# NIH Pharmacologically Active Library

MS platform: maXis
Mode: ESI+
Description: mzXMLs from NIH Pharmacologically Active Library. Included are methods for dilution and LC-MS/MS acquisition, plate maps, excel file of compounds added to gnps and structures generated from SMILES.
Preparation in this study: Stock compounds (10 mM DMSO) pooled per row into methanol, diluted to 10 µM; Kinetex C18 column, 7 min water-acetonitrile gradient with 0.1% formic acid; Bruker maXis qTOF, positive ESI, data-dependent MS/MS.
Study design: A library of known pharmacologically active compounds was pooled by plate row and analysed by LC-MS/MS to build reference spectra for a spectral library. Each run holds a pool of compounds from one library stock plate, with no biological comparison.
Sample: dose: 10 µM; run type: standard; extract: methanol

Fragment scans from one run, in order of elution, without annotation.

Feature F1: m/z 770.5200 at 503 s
         m/z       相対強度 %
    107.0730            5
    108.0796          100
    109.0764           28
    110.0823            5
    112.0892            6
    439.1980            7
    495.2707            6
    551.3295            5
    607.3812            7
    685.4303           10
    686.4359            6
    699.5973            6
    726.3871            5
    727.3666            5

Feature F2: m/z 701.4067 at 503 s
         m/z       相対強度 %
    124.1460           57
    207.1305           42
    217.1899           56
    233.1729           42
    385.2892           49
    435.2828           55
    439.2073           41
    482.3048           44
    588.3090           49
    617.3500           42
    658.4310           50
    698.4606           41
    699.4499           90
    701.4086          100

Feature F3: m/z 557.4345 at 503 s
         m/z       相対強度 %
    155.0864           72
    174.1369           70
    273.2220          100
    297.2589           84
    326.1617           72
    351.1380           77
    371.3296           77
    390.2316           68
    498.2850           74
    505.2671           77
    506.7805           96
    537.4676           81
    554.8453           68
    555.3471           70

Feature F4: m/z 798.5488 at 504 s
         m/z       相対強度 %
    121.0869            8
    122.0887            6
    134.0965           19
    135.9925            6
    136.0233           13
    136.1110          100
    137.1090           44
    439.1935           11
    489.2888            6
    495.2667            6
    496.2630            7
    685.4408           10
    782.9933            6
    795.5452            6

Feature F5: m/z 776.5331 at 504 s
         m/z       相対強度 %
    114.0883           44
    116.1040           37
    383.1337           23
    439.2003           61
    440.1965           36
    495.2616          100
    496.2713           28
    551.3348           62
    607.3926           80
    608.3861           60
    609.3969           24
    663.4418           38
    773.0223           26
    773.4706           33

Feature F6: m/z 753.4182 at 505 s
         m/z       相対強度 %
     94.0640           55
    495.2619           11
    551.3157           15
    654.3309           12
    685.4329          100
    686.4392           59
    687.4384           18
    692.4442           19
    711.3834           11
    712.3846           12
    720.3793           11
    726.4467           11
    731.8428           12
    739.8499           11

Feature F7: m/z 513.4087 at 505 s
         m/z       相対強度 %
    108.0908           16
    178.8754           20
    201.1641           18
    252.1825           19
    262.1600           22
    336.7982           16
    395.1935           17
    412.3667           16
    413.2806           17
    497.4944           17
    499.5564           18
    511.2755           23
    511.3991           17
    513.4099          100

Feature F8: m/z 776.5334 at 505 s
         m/z       相対強度 %
    109.0760           48
    114.0907           70
    118.0810           51
    383.1448           50
    439.2052           91
    495.2617           84
    496.2591           46
    551.3222          100
    552.3384           43
    607.3820           35
    608.3937           43
    663.4518           45
    664.4587           42
    773.5080           50

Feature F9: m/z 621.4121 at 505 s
         m/z       相対強度 %
    110.1283           10
    119.0455           10
    140.0754           10
    240.9672           12
    242.9753           12
    255.1243           12
    262.1052           12
    312.2052           14
    494.3163           10
    618.4350           12
    619.4050           26
    619.4158           19
    619.4353           22
    621.4177          100

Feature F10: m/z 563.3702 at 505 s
         m/z       相対強度 %
    111.1101           10
    135.0402           11
    291.1851            9
    304.1444           10
    304.1861           12
    411.3932            9
    429.1461           11
    444.8191           11
    460.5595           11
    522.3022            9
    525.4057            9
    560.9899           12
    561.3774           18
    563.3744          100

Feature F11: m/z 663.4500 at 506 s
         m/z       相対強度 %
    251.0457            8
    307.1084            4
    327.0780           37
    328.0810            6
    383.1400           77
    384.1437           20
    439.2029           95
    440.2056           24
    495.2655          100
    496.2679           30
    551.3267           35
    552.3310           17
    607.3895           11
    608.3939            5

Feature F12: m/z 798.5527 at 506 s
         m/z       相対強度 %
     68.0426            5
     83.9899            6
    108.0701            5
    134.0946            9
    136.1112          100
    137.1082           34
    138.1033           10
    439.2019            7
    495.2619           14
    607.3794            7
    608.3918            5
    685.4321            8
    795.5403            5
    796.5098            8

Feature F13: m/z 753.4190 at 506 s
         m/z       相対強度 %
     94.0651           17
    352.6690            7
    451.2907            9
    551.3356            9
    647.4255            7
    685.4318          100
    686.4376           46
    687.4464            9
    692.4214            7
    709.3862           13
    711.3795           21
    712.3913            9
    721.3756            7
    735.4878            7

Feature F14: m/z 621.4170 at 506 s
         m/z       相対強度 %
     95.0874           11
    139.0691           11
    213.1028            9
    240.9506            9
    331.2174           10
    427.5110           11
    538.3726           13
    574.0916            9
    578.4252           10
    580.3176           10
    618.3974           18
    619.3762           19
    619.4445           15
    621.4178          100

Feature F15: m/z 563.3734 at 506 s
         m/z       相対強度 %
    115.0725           14
    186.7822           12
    311.6887           14
    430.2645           11
    449.2296           11
    456.2259           11
    523.4147           13
    524.3698           12
    560.3928           21
    561.3499           22
    561.3854           19
    561.4119           13
    561.8580           14
    563.3765          100

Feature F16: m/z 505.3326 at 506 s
         m/z       相対強度 %
    133.0952           22
    150.1296           28
    173.0984           20
    185.1102           21
    189.1672           24
    278.1761           17
    285.1576           21
    326.1547           17
    384.7231           17
    387.1983           23
    467.3293           21
    467.9964           18
    503.3235           22
    505.3326          100

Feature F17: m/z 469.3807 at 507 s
         m/z       相対強度 %
     95.0855           35
    135.1143           37
    149.1314           40
    217.1871           31
    225.1613           38
    273.9892           32
    276.7835           42
    303.1977           36
    343.1428           37
    384.2469           41
    451.3499           39
    467.2217           35
    467.5315           46
    469.3751          100

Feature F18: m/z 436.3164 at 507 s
         m/z       相対強度 %
    118.1439            3
    332.2000            3
    350.9220            3
    351.2154            4
    364.2212            6
    365.2342            3
    379.2460            6
    380.2599           18
    381.2600           10
    406.2795            7
    420.2873            7
    421.3317            3
    429.6827            4
    436.3220          100

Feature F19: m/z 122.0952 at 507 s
         m/z       相対強度 %
     68.0049           84
     72.8874           27
     92.0493           41
    105.0519           46
    106.0621          100
    107.0717           43
    108.0675           88
    119.9791           44
    122.0944           38

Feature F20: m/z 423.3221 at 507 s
         m/z       相対強度 %
    187.1170           10
    317.3472           10
    344.6600           13
    352.6727           20
    353.6633           11
    354.6749           16
    391.2597           14
    391.3030           10
    392.2645           11
    406.4189           12
    407.2955           41
    408.2952           18
    421.2377           11
    423.3214          100

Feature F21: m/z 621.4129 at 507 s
         m/z       相対強度 %
    195.0961           18
    204.1366           15
    311.2953           16
    320.9171           15
    420.2293           20
    429.3569           15
    505.3212           14
    533.3553           19
    551.3585           17
    572.4715           15
    581.3851           32
    619.3799           33
    619.4237           35
    621.4173          100

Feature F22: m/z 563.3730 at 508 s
         m/z       相対強度 %
    160.1189           13
    170.0559           10
    350.3704            9
    419.2180           11
    419.3851           10
    433.2300            9
    514.3817           10
    516.7408            9
    522.0527           11
    524.1422           11
    524.4363           10
    560.3831           10
    561.3781           22
    563.3725          100

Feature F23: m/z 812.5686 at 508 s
         m/z       相対強度 %
     96.0780            8
    130.9637           10
    147.0923           13
    148.1111            8
    149.1022           14
    149.9858            9
    150.0931            8
    150.1267          100
    151.1229           23
    344.9853            8
    495.2688           14
    607.4037            8
    663.4616            9
    685.4161           16

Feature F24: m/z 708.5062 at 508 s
         m/z       相対強度 %
    383.1353           64
    439.2054           65
    495.2591           92
    496.2687           70
    551.3266           83
    552.3211           59
    570.2021           42
    607.3881          100
    608.3782           44
    663.4499           44
    687.4797           57
    696.1276           39
    698.9189           38
    706.4731           62

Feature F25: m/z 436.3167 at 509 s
         m/z       相対強度 %
     86.1211           11
    164.9887           12
    268.1302           11
    301.3224           12
    342.1851           10
    352.2096           27
    364.2283           11
    366.2235           11
    380.2609           24
    382.2521           14
    420.2865           15
    421.2909           12
    433.2881           11
    436.3183          100

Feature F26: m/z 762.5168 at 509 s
         m/z       相対強度 %
    102.1299           40
    103.0905           32
    218.0534           46
    309.8117           33
    383.1376           55
    440.2118           30
    495.2581           88
    496.2665           60
    551.3254          100
    552.3483           36
    607.3907           47
    663.4626           37
    664.3131           32
    725.3802          100

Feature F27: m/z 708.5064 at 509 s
         m/z       相対強度 %
    191.0968           40
    208.2351           39
    439.2067           55
    495.2685           96
    496.2639           55
    551.3326           90
    552.1861           45
    552.3276           54
    607.3922          100
    608.3999           41
    661.4229           48
    663.4456           57
    688.4669           46
    705.5129           38

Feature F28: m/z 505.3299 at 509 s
         m/z       相対強度 %
    193.2019           24
    217.2019           22
    234.1833           28
    277.1249           17
    288.2651           19
    309.2129           17
    317.2870           17
    360.2375           19
    454.2218           20
    502.3576           29
    503.3227           31
    503.3677           22
    503.4484           21
    505.3315          100

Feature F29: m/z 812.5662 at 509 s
         m/z       相対強度 %
    124.1395            8
    128.1567            8
    147.0915           16
    148.0901            8
    148.1118           55
    149.1079           17
    150.1270          100
    151.1258           32
    152.1104           15
    155.1585            8
    440.2139            8
    447.7799            9
    497.2464           12
    607.3920           10

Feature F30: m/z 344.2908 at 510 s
         m/z       相対強度 %
    112.0437            4
    117.9234            4
    130.1654            5
    174.0915            7
    230.1522            9
    245.1732            9
    262.0733            4
    310.8075            5
    314.2479           20
    315.2540            6
    328.2608           39
    329.2715           17
    330.2681            4
    344.2934          100

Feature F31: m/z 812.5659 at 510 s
         m/z       相対強度 %
    117.8369            9
    144.0397            9
    147.0898           31
    147.1067            7
    148.0863            9
    148.1095           18
    150.0849            7
    150.1254          100
    151.1232           42
    152.1233           16
    495.2623           10
    607.3817            9
    642.5023            9
    685.4316            9

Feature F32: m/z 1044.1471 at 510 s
         m/z       相対強度 %
    383.2790           15
    647.4134           21
    648.4202           18
    662.4338           13
    664.3275           13
    691.4158          100
    691.9141           73
    692.4108           64
    692.9182           72
    693.4103           28
    694.4022           26
    721.3731           20
    722.3693           19
    752.3658           17

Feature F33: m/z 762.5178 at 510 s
         m/z       相対強度 %
    100.0734           35
    102.1269           74
    104.0669           38
    439.2034           37
    440.2088           42
    495.2662          100
    496.2856           30
    551.3290           53
    552.3235           26
    607.3863           56
    663.4510           31
    709.3173           26
    725.3727           47
    726.3649           30

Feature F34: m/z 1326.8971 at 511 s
         m/z       相対強度 %
    373.4041           19
    439.1997           31
    495.2663           48
    496.2597           35
    551.3205           85
    551.3913           17
    552.3345           89
    553.3264           15
    587.0985           17
    607.3868           91
    608.3914           46
    609.4036           26
    663.4554          100
    664.4490           54

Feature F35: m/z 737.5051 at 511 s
         m/z       相対強度 %
    335.8049           22
    383.1391           27
    439.2080           50
    464.3010           19
    495.2618           59
    511.3437           19
    551.3357           28
    607.3884           67
    608.3896           20
    667.9605           22
    686.4327           24
    692.9490           18
    735.4971           29
    737.5078          100

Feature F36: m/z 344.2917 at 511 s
         m/z       相対強度 %
     54.0826            5
    134.1029            5
    174.0884            9
    175.0918            5
    188.1230            5
    194.0633            5
    230.1516           14
    263.9131            5
    309.0309            5
    314.2495           15
    315.2521            6
    328.2631           40
    329.2647           22
    344.2932          100

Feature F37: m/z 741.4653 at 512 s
         m/z       相対強度 %
    383.1466           34
    412.2338           34
    439.2030           85
    440.2083           42
    495.2666           60
    551.3309          100
    552.3236           48
    597.8683           28
    607.3925           33
    608.3898           41
    609.4007           37
    737.4883           40
    738.4990           50
    739.4790           29

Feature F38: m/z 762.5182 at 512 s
         m/z       相対強度 %
    327.0793           27
    373.4386           23
    383.1438           31
    439.2038           74
    440.2067           31
    495.2658          100
    532.5971           26
    551.3306           31
    607.3893           40
    608.3813           41
    663.4540           33
    725.3763           61
    726.3751           27
    759.0526           22

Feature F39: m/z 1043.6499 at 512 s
         m/z       相対強度 %
    383.2748           14
    385.2874           20
    591.3593           19
    647.4193           48
    648.4195           21
    691.4152           74
    691.9159          100
    692.4111           60
    692.9159           72
    693.4199           35
    693.9241           18
    700.9117           22
    720.3829           14
    721.3834           12

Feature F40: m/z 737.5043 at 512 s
         m/z       相対強度 %
    126.8441           18
    167.0866           19
    307.1234           19
    409.2645           27
    439.2036           31
    495.2672           62
    551.3287           47
    552.3619           20
    567.3635           17
    607.3885           38
    648.4120           21
    650.2847           20
    735.4919           25
    737.5010          100

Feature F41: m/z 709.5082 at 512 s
         m/z       相対強度 %
    223.2124           37
    439.1928          100
    479.2352           35
    548.4646           33
    551.3295           44
    555.8168           34
    607.3909           55
    647.4193           35
    649.9603           42
    663.4258           36
    664.4540           34
    687.4811           36
    706.7761           37
    707.4540           45

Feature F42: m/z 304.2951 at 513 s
         m/z       相対強度 %
     91.0524           25
    132.0822           37
    167.0584           25
    212.2343          100
    244.2058           24
    247.1008           16
    257.1442           21
    291.1380           33

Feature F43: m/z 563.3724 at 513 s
         m/z       相対強度 %
    198.2224           16
    199.1454           16
    259.0597           15
    289.3510           14
    337.0929           15
    370.0272           17
    430.3103           16
    449.2185           15
    450.2304           14
    481.2438           12
    502.3147           15
    523.4181           13
    561.3911           28
    563.3686          100

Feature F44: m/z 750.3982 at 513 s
         m/z       相対強度 %
    385.3483            9
    487.1807            8
    496.2838           19
    551.3400           10
    685.4331          100
    686.4404           28
    691.9182           10
    692.4119           13
    693.3431           30
    695.3594           11
    709.3785           60
    710.3875           25
    711.3744           45
    718.9139            9

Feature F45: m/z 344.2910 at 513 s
         m/z       相対強度 %
    132.9529           36
    218.1534           26
    228.8863           38
    245.0651           27
    258.1890           44
    287.1747           24
    288.2246           36
    314.2347           36
    327.8106           37
    328.1134           34
    328.2639           52
    329.2645           39
    342.2956           25
    344.2933          100

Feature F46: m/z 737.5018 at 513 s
         m/z       相対強度 %
    237.1334           21
    439.2018           51
    495.2697           40
    551.3332           28
    554.3726           23
    607.3922           71
    647.4209           25
    662.9493           23
    663.4312           23
    733.5680           33
    734.4558           23
    735.4818           32
    735.7421           21
    737.4993          100

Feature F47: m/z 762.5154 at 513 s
         m/z       相対強度 %
    100.0769           29
    154.0572           34
    383.1337           43
    429.2168           29
    439.2058           72
    440.1968           37
    494.4675           33
    495.2623           34
    551.3350           66
    552.3291           42
    607.3887           43
    608.3939           34
    725.3862          100
    759.5554           42

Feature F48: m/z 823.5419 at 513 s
         m/z       相対強度 %
    124.1019           15
    135.0890           15
    158.0951           83
    159.0963           43
    161.1069           88
    162.1261           94
    164.1056           27
    164.1444           89
    165.1460           15
    495.2688           27
    685.4317          100
    686.4419           62
    687.4403           31
    823.5442           43

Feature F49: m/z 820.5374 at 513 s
         m/z       相対強度 %
     87.9950           13
     95.8888           12
    146.0773           11
    156.0789           10
    158.0952          100
    159.1002           12
    161.1078           44
    162.1265           31
    163.1214           13
    439.1934           17
    685.4343           77
    686.4385           37
    687.4357           13
    818.0658           11

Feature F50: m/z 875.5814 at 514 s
         m/z       相対強度 %
    184.0989           14
    186.1056           15
    209.2071           10
    212.1419           14
    213.1098           20
    213.1419          100
    214.1263           14
    214.1550           41
    215.0881           14
    215.1255           38
    215.1620           24
    217.1030           43
    218.1193           11
    874.0727           10

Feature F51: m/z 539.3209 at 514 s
         m/z       相対強度 %
    201.0654           19
    282.0569           18
    298.3546           18
    309.1286           21
    340.7871           22
    441.2143           83
    442.2032           44
    497.2743          100
    498.2819           75
    516.8536           17
    536.4115           18
    537.3417           25
    537.3954           18
    539.3197           21

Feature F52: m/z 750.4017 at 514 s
         m/z       相対強度 %
    333.0601           10
    417.2679           13
    487.1764           10
    685.4371          100
    686.4347           37
    687.4432           13
    693.3452           37
    694.3527            9
    695.3514           11
    709.3774           85
    710.3770           50
    711.3788           35
    712.3858           16
    713.3661           15

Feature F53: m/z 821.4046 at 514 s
         m/z       相対強度 %
     86.8874           11
     88.0248           10
    158.0945          100
    159.0917           10
    161.1056           64
    162.0083           10
    162.1260           33
    163.1130           10
    164.1417           25
    495.2690           11
    663.4561           10
    685.4324           82
    686.4362           49
    687.4439           13

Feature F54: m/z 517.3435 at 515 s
         m/z       相対強度 %
     98.1374           22
    147.1207           17
    175.0179           19
    238.9249           19
    251.0440           95
    252.0420           31
    296.2337           16
    307.1077          100
    343.0100           15
    363.1656           73
    364.1647           42
    420.2391           15
    469.0777           18
    515.3452           19

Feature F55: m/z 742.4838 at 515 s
         m/z       相対強度 %
    235.1618           26
    383.1448           34
    439.2007           87
    487.2306           26
    495.2607           80
    496.2670           35
    551.3231           47
    607.3948           35
    664.4716           24
    685.4346          100
    686.4299           49
    738.5839           24
    739.8502           28
    740.1589           26

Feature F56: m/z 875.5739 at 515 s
         m/z       相対強度 %
    147.0048           16
    171.0929           18
    171.0971           18
    210.1216           16
    211.1256           23
    211.9971           20
    213.1378          100
    214.1567           76
    215.0906           38
    215.1212           43
    215.1594           23
    216.1349           19
    217.1020           67
    685.4510           20

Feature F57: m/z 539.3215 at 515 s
         m/z       相対強度 %
    156.0842           11
    161.1527           10
    171.1165            8
    187.1518            9
    222.8699            8
    283.0466            8
    369.2223           12
    441.2154           42
    442.2229           17
    491.2446            9
    497.0717           11
    497.2748          100
    498.2800           33
    499.2817           21

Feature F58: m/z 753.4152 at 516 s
         m/z       相対強度 %
     94.0642           30
    507.2052           10
    639.2782           10
    685.4322          100
    686.4305           53
    687.4372           12
    693.3465           11
    694.3677           10
    695.3476           14
    709.3793           73
    710.3773           38
    711.3735           70
    712.3782           21
    713.3831           11

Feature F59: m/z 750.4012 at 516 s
         m/z       相対強度 %
    122.0919           10
    331.1349            9
    653.3337           12
    685.4303           75
    686.4313           20
    693.3428           19
    694.3518           12
    695.3492           20
    696.3480           13
    709.3740          100
    710.3759           79
    711.3854           60
    712.3812           34
    713.3785            9

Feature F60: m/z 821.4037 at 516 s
         m/z       相対強度 %
    135.1047            9
    155.1154           10
    157.0801           17
    158.0948           86
    159.0972           21
    160.1007           10
    161.1059           59
    162.1278           22
    163.1246           16
    226.9563            9
    496.2689           12
    685.4291          100
    686.4380           46
    687.4279           17

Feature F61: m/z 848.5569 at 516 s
         m/z       相対強度 %
    156.0618           26
    174.1280           25
    185.1070          100
    186.1207           45
    187.1214           31
    188.1057           32
    469.2793           25
    517.7940           25
    607.3901           23
    685.4216           62
    837.6659           30
    845.0754           36
    845.5718           35
    845.6198           25

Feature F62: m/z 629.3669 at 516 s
         m/z       相対強度 %
    117.0858           14
    231.2040           13
    265.1846           12
    320.7807           20
    389.2091           16
    393.2010           14
    440.1833           13
    454.2924           15
    514.4253           15
    528.8401           13
    560.5175           14
    626.2877           16
    627.3961           16
    629.3698          100

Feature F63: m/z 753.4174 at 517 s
         m/z       相対強度 %
     94.0642           19
    295.1311            9
    647.4290            9
    685.4356          100
    686.4343           47
    687.4327           15
    693.3470           11
    694.3500           16
    695.3514           13
    696.3354           11
    709.3740           68
    710.3830           50
    711.3743           69
    712.3806           58

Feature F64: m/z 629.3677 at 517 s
         m/z       相対強度 %
    126.1297           12
    158.9620            8
    169.0964            9
    187.1138            9
    268.8927            8
    342.6667            8
    494.4528           10
    587.4442            8
    590.3664            9
    611.5961            7
    624.0136           12
    627.4373           11
    627.5508            9
    629.3718          100

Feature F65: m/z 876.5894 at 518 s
         m/z       相対強度 %
    211.1208           21
    212.1404           16
    213.1378           67
    214.1547           84
    215.1226           32
    215.1572           33
    216.1368           15
    216.9188           15
    217.1037          100
    218.1582           15
    685.4271           18
    685.4390           27
    686.4183           15
    847.8301           15

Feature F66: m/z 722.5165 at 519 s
         m/z       相対強度 %
    383.1389            2
    439.2013            9
    495.2634           13
    496.2660            4
    551.3307            4
    552.3356            3
    607.3845            4
    608.3864            3
    663.4561            2
    685.4335          100
    686.4351           25

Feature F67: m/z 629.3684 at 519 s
         m/z       相対強度 %
    145.1020            6
    249.1697            5
    259.2418            6
    268.9745            6
    313.2963            5
    317.3786            6
    322.1837            6
    377.0662            7
    576.8937            7
    587.4437           11
    587.5798            5
    598.3444            5
    627.5245            6
    629.3730          100

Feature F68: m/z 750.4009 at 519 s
         m/z       相対強度 %
    487.1806            6
    653.3238            8
    655.2964            8
    685.4360           17
    686.4363            9
    693.3488           19
    694.3522           13
    695.3465           17
    696.3248            9
    709.2081            6
    709.3818          100
    710.3838           49
    711.3779           48
    712.3788           31

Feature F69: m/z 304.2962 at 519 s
         m/z       相対強度 %
     91.0524           32
     92.0588           34
    134.0842           48
    137.0599           43
    138.0030           35
    181.1104           34
    184.1067           35
    212.2368          100
    213.2393           39
    224.2183           35
    231.0954           37
    245.1331           35
    262.1405           43
    270.1248           33

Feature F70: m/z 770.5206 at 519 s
         m/z       相対強度 %
     92.0530            7
    108.0794          100
    109.0743           15
    161.1050            7
    163.1299            7
    439.2067           11
    460.8071            7
    495.2582           16
    495.3389            7
    496.2706            7
    607.3847            8
    685.4387           26
    686.4358           16
    768.0603            8

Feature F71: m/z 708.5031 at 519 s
         m/z       相対強度 %
    155.0640           38
    180.0833           36
    229.8414           38
    307.1163           35
    383.1352           56
    439.2033          100
    495.2631           86
    551.3323           76
    607.3927           41
    608.3862           39
    696.1055           36
    705.4962           68
    706.4446           37
    706.4946           62

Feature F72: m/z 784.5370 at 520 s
         m/z       相対強度 %
    107.0699            8
    122.0955          100
    123.0955           13
    124.0872           18
    125.0880            4
    383.1308            7
    439.2014           10
    495.2639           13
    496.2743            8
    551.3229            8
    607.3911            8
    608.3789            5
    663.4479            5
    665.4510            4

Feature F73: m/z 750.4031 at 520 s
         m/z       相対強度 %
    387.2112            9
    388.2520            6
    489.1829            7
    653.3138            8
    655.3228            6
    685.4297           19
    693.3477           32
    694.3434            7
    695.3546           19
    696.3463            6
    709.3792          100
    710.3831           70
    711.3804           64
    712.3795           20

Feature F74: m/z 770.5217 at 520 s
         m/z       相対強度 %
     84.9520            9
     86.0064           10
    108.0791          100
    109.0760           16
    123.0947           10
    206.9985           10
    219.1685           12
    230.1390           12
    437.2903           11
    439.2780           10
    607.3924           20
    663.4620           11
    685.4352           23
    768.0709           12

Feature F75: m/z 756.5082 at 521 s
         m/z       相対強度 %
     94.0645          100
    151.1205           38
    226.9513           41
    393.7344           29
    512.6577           29
    621.4360           30
    649.0915           34
    685.4333           41
    686.4373           51
    697.3807           31
    710.3828           36
    711.3796           49
    712.3798           72
    713.3826           30

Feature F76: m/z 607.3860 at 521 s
         m/z       相対強度 %
    113.1333           31
    136.1131           32
    151.0649           31
    251.0614           32
    258.0445           29
    266.9978           47
    289.1133           32
    327.0721           39
    383.1312           49
    474.9148           29
    488.5225           29
    495.2594           40
    604.5601           32
    605.4220          100

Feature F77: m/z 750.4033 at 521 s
         m/z       相対強度 %
    331.1503            6
    335.0661            4
    387.2012            5
    653.3138            5
    654.3345            4
    693.3497           20
    694.3493           13
    695.3409            8
    695.3566           11
    696.3378            5
    709.3770          100
    710.3832           49
    711.3840           60
    712.3766           18

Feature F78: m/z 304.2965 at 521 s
         m/z       相対強度 %
     91.0509           70
    115.0510           36
    147.1013           35
    149.1093           36
    183.1977           36
    196.1123           33
    212.2361          100
    214.2460           41
    223.9501           34
    224.1051           47
    248.1779           41
    261.1328           39
    287.2348           46
    304.2967           83

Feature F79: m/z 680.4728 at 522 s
         m/z       相対強度 %
    383.1364           31
    439.2025           43
    440.2061           13
    441.2141           12
    495.2638          100
    496.2692           26
    531.3514           13
    551.3235           44
    552.3279           30
    553.3337           12
    607.3837           37
    608.3857           20
    663.4634           16
    678.5114           11

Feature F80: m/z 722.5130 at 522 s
         m/z       相対強度 %
    439.1989            7
    495.2627           11
    496.2613            5
    551.3201            9
    552.3246            7
    607.3871           11
    608.3847            6
    663.4485            6
    672.4526            3
    685.4308          100
    686.4401           27
    699.4916            4
    718.8058            3
    719.5066            5

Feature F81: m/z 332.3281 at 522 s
         m/z       相対強度 %
    110.9423           62
    120.0792           49
    129.9859           49
    154.1755           64
    184.1175           51
    186.1215           74
    197.1026           64
    240.2664          100
    241.2594           47
    244.1152           56
    270.2688           50
    272.1437           51
    300.1448           58
    301.1871           72

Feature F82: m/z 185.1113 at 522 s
         m/z       相対強度 %
     98.9573           51
    106.0312           53
    128.0573           63
    143.0736           49
    144.0753           49
    146.1132           67
    154.0696           51
    155.0559           85
    156.0767           53
    168.0839           49
    169.0768          100
    170.0845           51
    171.0824           58
    183.1061           51

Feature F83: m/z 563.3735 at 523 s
         m/z       相対強度 %
    121.1044           10
    137.1299            9
    158.9632           12
    175.0099           11
    311.1791           12
    362.9318           13
    422.1733           10
    428.0005           10
    502.3050           11
    521.3641           12
    523.3718           13
    561.3992           54
    561.4434           11
    563.3708          100

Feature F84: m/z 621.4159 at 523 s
         m/z       相対強度 %
    137.1252            8
    196.9351            8
    229.1058            9
    245.1364            8
    313.1837           10
    411.2155           10
    471.3262            8
    511.2424           10
    579.4545            9
    618.4638           11
    619.3533           11
    619.4042           13
    619.8945            8
    621.4220          100

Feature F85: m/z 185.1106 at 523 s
         m/z       相対強度 %
    115.0489           50
    116.9719           40
    129.0685           52
    130.0690           64
    142.0493           51
    143.0557           54
    155.0601           79
    156.0663           62
    157.0817           55
    158.0977          100
    169.0676           57
    170.0872           89
    171.0757           49
    171.1112           39

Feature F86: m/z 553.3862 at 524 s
         m/z       相対強度 %
    183.1198           40
    202.1394           29
    203.1793           32
    313.1771           61
    314.1830           35
    350.2994           31
    519.7447           29
    550.6340           54
    551.3403           73
    551.3700           47
    551.4188           40
    551.6329           41
    553.3819          100
    553.3887           45

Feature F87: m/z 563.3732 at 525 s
         m/z       相対強度 %
     68.8809           14
     95.0894           14
    154.1238           14
    189.1727           13
    199.1424           13
    266.1391           14
    273.1661           15
    496.3189           13
    521.3749           16
    526.9619           13
    550.3398           15
    561.3732           27
    561.5156           13
    563.3770          100

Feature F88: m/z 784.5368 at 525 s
         m/z       相対強度 %
    122.0953          100
    124.0902           21
    216.9144           12
    226.9479           15
    439.2161           15
    495.2763           15
    496.2746           13
    496.3278           13
    509.2705           13
    663.4498           31
    699.4870           14
    760.8244           13
    781.1938           34
    782.1891           41

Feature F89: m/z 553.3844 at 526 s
         m/z       相対強度 %
    119.0933           21
    120.0859           18
    177.1626           18
    242.1601           19
    282.1606           19
    298.3486           27
    313.1848           23
    441.2235           24
    497.2774          100
    498.2758           27
    550.6183           45
    551.3635           34
    551.4152           18
    551.6252           22

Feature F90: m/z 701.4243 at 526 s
         m/z       相対強度 %
     97.0990           13
    226.9477           20
    241.0433           12
    382.2557           11
    565.5676           11
    591.2819           11
    611.4053           10
    645.3578           21
    646.3553           14
    646.3721           16
    654.3057           11
    662.5540           11
    698.4449           15
    701.4307          100

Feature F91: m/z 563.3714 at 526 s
         m/z       相対強度 %
    121.1044           13
    137.1403           14
    174.1080           14
    204.0853           14
    207.1649           14
    267.2605           14
    323.2924           16
    386.3801           14
    511.7979           14
    523.3972           13
    560.4952           19
    561.3577           13
    561.4041           37
    563.3726          100
